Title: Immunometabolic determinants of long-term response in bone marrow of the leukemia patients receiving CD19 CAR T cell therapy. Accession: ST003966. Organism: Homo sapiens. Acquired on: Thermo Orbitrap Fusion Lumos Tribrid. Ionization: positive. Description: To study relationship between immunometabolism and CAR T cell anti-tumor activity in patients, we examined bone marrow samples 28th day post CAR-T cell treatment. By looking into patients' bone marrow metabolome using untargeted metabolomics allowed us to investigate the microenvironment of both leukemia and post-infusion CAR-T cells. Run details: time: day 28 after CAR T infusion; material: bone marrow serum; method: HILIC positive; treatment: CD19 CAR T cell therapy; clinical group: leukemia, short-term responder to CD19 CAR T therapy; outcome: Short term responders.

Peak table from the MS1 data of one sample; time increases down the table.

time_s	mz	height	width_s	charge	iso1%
2	271.014	1.4e6	3	1	10
2	338.342	1.2e6	3	1	23
2	253.105	1.1e6	48	-	-
2	311.185	9.2e5	3	-	-
2	276.196	8.8e5	3	-	-
2	149.023	7.0e5	1	-	-
2	163.133	7.0e5	2	-	-
2	555.889	6.5e5	2	-	-
2	255.084	6.4e5	2	-	-
2	95.085	5.8e5	7	-	-
2	535.883	5.5e5	2	-	-
2	328.267	4.8e5	1	-	-
2	283.079	4.6e5	3	-	-
2	391.284	4.1e5	2	-	-
2	346.009	3.7e5	4	-	-
2	267.084	3.7e5	49	-	-
2	135.044	3.6e5	6	-	-
2	178.289	3.4e5	7	-	-
2	98.984	2.6e5	2	-	-
2	163.075	2.6e5	6	-	-
2	282.279	2.5e5	3	-	-
2	299.074	2.5e5	1	-	-
2	387.141	2.5e5	9	-	-
2	293.175	2.4e5	6	-	-
2	304.230	2.2e5	3	-	-
2	227.201	2.2e5	7	-	-
2	256.264	2.1e5	3	-	-
2	261.243	2.1e5	1	-	-
2	371.101	2.1e5	4	-	-
2	221.117	2.0e5	4	-	-
2	274.092	1.9e5	4	-	-
2	295.190	1.9e5	5	-	-
2	169.086	1.9e5	6	-	-
2	93.070	1.9e5	5	-	-
2	188.128	1.8e5	7	-	-
2	107.070	1.6e5	2	-	-
2	116.107	1.6e5	30	-	-
2	146.060	1.6e5	2	-	-
2	161.096	1.6e5	9	-	-
3	74.096	1.6e6	2	-	-
